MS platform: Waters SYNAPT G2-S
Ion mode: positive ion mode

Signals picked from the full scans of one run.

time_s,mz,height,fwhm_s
354,1036.002,6.1e3,8
354,1046.520,5.9e3,7
354,1107.197,5.9e3,8
355,1102.722,8.0e3,8
355,1041.182,7.7e3,13
355,1102.490,6.6e3,7
355,1171.768,6.3e3,9
355,1168.019,6.1e3,10
355,1107.490,5.4e3,8
357,1102.310,8.2e3,7
357,1037.519,7.5e3,10
357,1102.426,6.2e3,6
374,1169.886,7.2e3,3
375,995.231,8.3e3,5
375,985.594,5.5e3,5
376,1097.605,8.6e3,5
377,1166.072,7.8e3,7
377,1181.390,6.8e3,8
378,1169.458,7.4e3,7
378,1166.510,6.7e3,5
378,1170.647,5.7e3,5
380,982.225,2.9e3,11
380,984.698,1.8e3,9
380,1100.839,1.5e3,13
380,116.976,1.2e3,74
381,1101.835,2.3e3,11
382,985.540,7.4e3,5
382,1097.483,7.2e3,7
382,102.013,1.0e3,31
383,1169.258,8.4e3,4
383,1169.578,7.4e3,8
383,1036.951,7.2e3,6
383,1040.604,6.9e3,3
383,1169.765,5.4e3,7
383,237.149,4.4e3,5
383,1112.152,4.2e3,10
383,1168.942,3.9e3,10
383,1039.568,3.5e3,14
383,1097.550,2.8e3,14
383,1182.085,2.0e3,13
384,1100.243,6.5e3,6
384,1169.391,2.2e3,10
386,1040.290,6.6e3,18
387,1181.516,8.4e3,8
387,1050.466,8.3e3,8
387,1181.652,5.5e3,6
387,1169.135,4.1e3,5
389,1120.309,9.0e3,7
389,995.384,6.5e3,8
389,1097.659,5.7e3,10
389,1036.839,3.2e3,5
389,1166.453,2.9e3,9
389,1170.284,2.1e3,11
389,1166.155,1.5e3,7
390,936.410,1.8e3,19
390,1181.703,1.7e3,5
390,1168.890,1.1e3,8
390,251.091,8.9e2,5
391,1050.752,9.2e3,8
391,985.899,7.7e3,7
392,1100.718,8.9e3,8
392,1097.424,8.4e3,9
392,1040.676,1.6e3,12
393,1039.293,6.6e3,5
393,1050.573,5.9e3,5
393,1040.517,5.8e3,4
394,257.156,3.6e3,4
394,145.031,1.1e3,4
394,1168.945,8.8e2,8
395,935.563,7.1e2,6
397,1036.794,6.4e3,5
397,1036.861,5.8e3,8
397,1166.319,5.4e3,4
397,1169.071,4.4e3,6
397,982.379,9.7e2,8
399,332.152,6.1e3,3
399,165.128,2.8e3,4
399,982.222,1.6e3,12
399,1181.641,1.1e3,8
399,1050.454,1.1e3,11
399,1139.464,6.3e2,6
400,1170.254,1.4e3,8
401,1166.136,1.8e3,20
401,984.590,8.5e2,13
402,1097.536,6.7e3,7
402,1101.473,5.2e3,5
402,1101.544,5.1e3,6
402,1097.784,4.8e3,6
402,1100.713,4.8e3,6
403,985.847,5.4e3,7
403,219.136,3.9e3,5
403,974.494,2.1e3,10
403,1101.189,1.4e3,6
403,1098.069,1.3e3,7
403,982.320,1.0e3,11
403,1036.671,8.6e2,6
405,1039.571,1.8e3,8
405,250.178,1.7e3,6
405,1170.517,1.3e3,10
405,1100.424,1.1e3,6
405,1036.843,9.5e2,8
405,985.578,8.5e2,9
405,1181.527,7.4e2,10
406,1166.007,1.1e3,10
406,1098.007,9.5e2,12
406,1036.898,6.9e2,15
407,975.499,1.3e3,8
409,384.116,8.9e3,3
409,416.131,3.5e3,4
409,390.133,2.4e3,4
409,237.149,1.5e3,7
409,221.154,1.3e3,7
410,1097.770,1.3e3,10
410,123.081,6.6e2,6
413,1101.368,1.4e3,7
413,1169.204,1.0e3,8
413,985.483,9.1e2,10
413,1170.073,6.8e2,6
413,1039.345,6.2e2,7
414,1169.322,6.7e2,10
414,1101.474,6.0e2,8
415,1166.136,8.2e2,7
415,219.139,6.9e2,8
416,1170.271,8.3e2,8
418,1101.781,6.8e2,10
418,125.987,5.3e2,20
418,1170.581,5.2e2,6
418,1169.456,4.8e2,12
419,131.003,7.4e2,25
419,1098.070,5.8e2,12
420,1166.193,9.2e2,9
421,309.207,8.1e2,7
422,330.172,8.1e2,8
422,1100.414,5.7e2,6
423,139.988,9.0e2,7
423,1040.403,7.8e2,7
423,1170.074,5.1e2,6
424,158.003,8.1e2,38
424,1097.839,3.7e2,7
425,1069.559,1.9e3,3
425,308.207,1.1e3,28
425,130.008,7.4e2,22
425,279.159,6.3e2,8
426,1097.662,6.9e2,13
430,104.009,4.8e2,68
431,368.280,5.3e3,3
431,235.167,5.6e2,7
431,1170.628,3.7e2,7
432,377.263,2.2e3,3
432,423.235,5.7e2,5
433,200.238,8.9e2,6
433,144.992,5.1e2,43
435,460.194,8.2e2,6
435,335.219,3.6e2,9
436,194.118,4.5e2,8
437,383.297,1.2e3,4
437,214.253,9.0e2,5
437,248.914,5.2e2,33
438,158.003,6.7e2,35
438,288.290,4.8e2,9
439,228.269,1.0e3,3
441,357.207,1.9e3,4
445,119.086,3.5e3,5
445,279.232,7.0e2,5
447,633.354,1.3e3,5
451,337.237,1.0e3,7
452,268.264,7.9e3,6
452,674.507,5.6e2,5
452,341.119,4.3e2,7
454,149.060,1.6e3,5
455,307.188,1.7e3,8
455,220.920,5.1e2,23
456,435.199,1.4e3,7
456,401.238,4.1e2,26
457,229.086,1.3e3,3
458,468.308,2.3e3,3
458,346.311,1.8e3,4
458,227.201,5.1e2,3
459,175.133,7.5e3,4
459,359.241,2.6e3,3
459,375.215,1.3e3,3
459,337.259,6.7e2,3
460,542.323,1.8e3,5
460,350.254,1.7e3,37
460,351.256,7.0e2,11
462,277.217,3.9e2,8
465,228.269,5.1e2,4
465,732.543,5.1e2,5
465,306.279,3.9e2,8
467,494.325,3.6e3,3
467,818.359,3.0e3,5
467,823.313,2.8e3,5
468,374.326,1.8e3,4
470,337.274,2.6e3,5
470,972.480,3.8e2,18
471,248.914,4.2e2,22
471,321.204,4.1e2,10
473,327.078,3.5e3,4
474,568.341,4.4e3,5
474,347.126,7.9e2,3
474,263.238,5.1e2,5
476,337.274,3.4e3,4
476,296.260,5.8e2,5
476,319.225,4.6e2,49
476,334.214,4.6e2,4
477,502.330,3.7e3,3
477,289.154,3.6e3,4
477,184.074,1.2e3,5
477,269.209,4.1e2,6
478,793.586,4.1e2,22
479,365.136,3.7e3,3
479,279.231,5.7e2,15
479,255.280,4.4e2,5
479,376.357,3.8e2,6
479,241.216,3.8e2,5
480,413.136,6.3e2,18
481,413.267,1.5e3,4
481,318.241,1.4e3,10
481,555.293,1.2e3,3
482,314.284,1.9e3,7
482,388.342,7.5e2,6
483,479.274,6.4e2,6
484,374.343,8.5e2,9
484,397.163,5.9e2,13
484,194.118,4.7e2,12
486,296.295,1.8e3,6
486,812.439,1.3e3,8
486,555.295,1.3e3,6
486,277.217,8.3e2,5
486,357.170,8.3e2,9
486,595.287,4.6e2,4
487,381.110,2.6e3,7
487,163.076,1.7e3,5
487,212.237,1.5e3,4
487,105.034,1.0e3,8
487,119.086,7.3e2,5
487,631.393,7.0e2,7
487,649.409,4.9e2,4
488,335.220,1.7e3,8
488,577.204,1.4e3,4
488,556.277,1.1e3,5
488,609.881,7.0e2,4
488,587.870,6.3e2,4
488,351.195,5.9e2,6
488,498.399,4.6e2,6
489,269.209,1.7e3,6
489,282.279,8.0e2,7
489,572.439,5.7e2,3
489,565.854,5.5e2,6
489,672.421,5.2e2,5
489,616.462,4.2e2,5
490,299.162,5.1e3,3
490,429.282,2.6e3,5
490,313.236,1.3e3,3
490,313.274,1.2e3,10
490,543.338,9.1e2,4
490,440.360,6.6e2,4
490,864.591,5.8e2,7
490,151.097,4.8e2,5
490,753.434,4.0e2,8
491,688.485,7.8e3,8
491,437.207,5.8e3,3
491,732.510,5.4e3,7
491,484.254,3.5e3,3
491,776.538,3.3e3,6
491,820.563,1.8e3,5
491,225.112,1.1e3,5
491,709.414,8.7e2,7
491,715.486,4.4e2,7
492,473.309,9.0e3,4
492,505.183,7.4e3,5
492,227.201,6.1e3,7
492,395.207,5.8e3,4
492,489.282,3.5e3,4
492,583.406,2.9e3,9
492,519.325,2.6e3,5
492,451.327,2.5e3,4
492,104.108,1.8e3,6
492,149.024,1.8e3,4
492,665.389,1.8e3,7
492,467.226,1.0e3,4
492,445.259,9.0e2,8
492,693.440,6.7e2,8
492,468.353,5.5e2,11
492,753.445,4.3e2,7
493,556.406,9.3e3,10
493,495.353,9.3e3,4
493,533.309,5.7e3,4
493,577.336,3.9e3,6
493,512.379,3.9e3,7
493,627.432,1.7e3,6
493,649.414,1.4e3,7
493,962.415,1.1e3,6
493,671.459,7.7e2,9
493,389.289,4.0e2,7
493,133.087,3.8e2,23
494,561.361,7.9e3,4
494,240.269,7.8e3,3
494,539.379,6.2e3,6
494,621.362,2.8e3,7
494,605.388,2.3e3,8
494,277.216,6.5e2,7
495,283.264,2.1e3,4
495,812.445,1.7e3,21
495,400.342,1.3e3,3
497,301.141,6.4e3,4
498,286.310,1.9e3,8
499,320.256,1.6e3,10
499,560.314,7.2e2,3
499,341.318,7.1e2,4
499,545.341,6.6e2,3
499,337.274,6.0e2,10
499,336.230,5.4e2,7
499,270.316,4.7e2,7
499,810.426,3.6e2,26
500,400.342,1.1e3,5
502,372.347,3.6e3,5
502,504.343,3.1e3,5
502,104.108,6.8e2,5
502,279.233,6.5e2,9
502,601.431,4.9e2,7
503,378.261,6.7e2,7
503,368.259,6.6e2,7
504,304.300,4.0e3,4
504,702.501,1.6e3,3
504,428.373,1.5e3,8
504,349.235,4.4e2,14
504,365.209,4.1e2,6
505,517.339,3.7e2,22
506,582.377,4.5e3,3
506,570.422,3.5e3,5
506,614.447,2.1e3,3
506,449.264,9.1e2,7
506,313.274,8.5e2,18
507,526.395,3.1e3,6
507,506.361,7.2e2,3
507,240.269,6.5e2,4
508,508.376,6.3e3,4
508,227.201,5.5e3,4
508,228.233,2.6e3,3
508,355.246,2.4e3,6
508,283.225,2.2e3,3
508,766.530,7.3e2,4
508,421.316,6.9e2,3
508,542.426,5.6e2,4
508,774.526,5.5e2,4
509,613.058,2.7e3,3
509,510.355,2.4e3,6
509,416.373,1.4e3,4
509,722.504,1.1e3,4
509,327.250,6.7e2,4
509,730.494,6.1e2,5
509,598.420,4.6e2,7
509,600.473,4.5e2,7
509,280.097,3.9e2,33
510,678.478,1.5e3,4
510,556.408,8.0e2,12
510,686.468,6.1e2,4
511,358.368,3.3e3,4
511,590.426,2.7e3,4
511,634.453,2.2e3,4
511,313.214,1.7e3,6
511,642.447,6.8e2,4
511,468.386,5.0e2,3
511,291.231,4.3e2,15
511,395.172,4.0e2,4
511,273.222,3.6e2,6
512,546.400,2.9e3,4
512,502.373,2.7e3,5
512,485.348,9.5e2,5
512,194.117,4.4e2,18
512,577.341,4.1e2,9
513,331.224,3.2e3,4
513,458.348,2.2e3,4
513,375.251,1.7e3,4
513,369.385,1.2e3,3
513,441.322,1.2e3,5
513,397.292,1.0e3,4
513,391.224,7.2e2,4
513,271.154,6.0e2,4
513,315.179,3.7e2,6
514,814.559,6.5e2,4
515,588.364,7.6e2,7
515,595.422,6.8e2,8
515,558.407,3.9e2,9
516,263.237,5.2e2,16
518,363.251,2.5e3,6
518,324.326,1.1e3,6
518,379.224,9.9e2,8
518,282.280,7.8e2,8
518,399.214,6.5e2,18
518,417.241,4.2e2,13
518,810.427,3.9e2,14
519,350.267,1.3e3,8
519,482.401,5.4e2,4
519,624.444,4.9e2,6
519,415.190,4.2e2,13
520,372.347,6.1e2,4
520,315.228,5.5e2,4
520,416.374,4.2e2,8
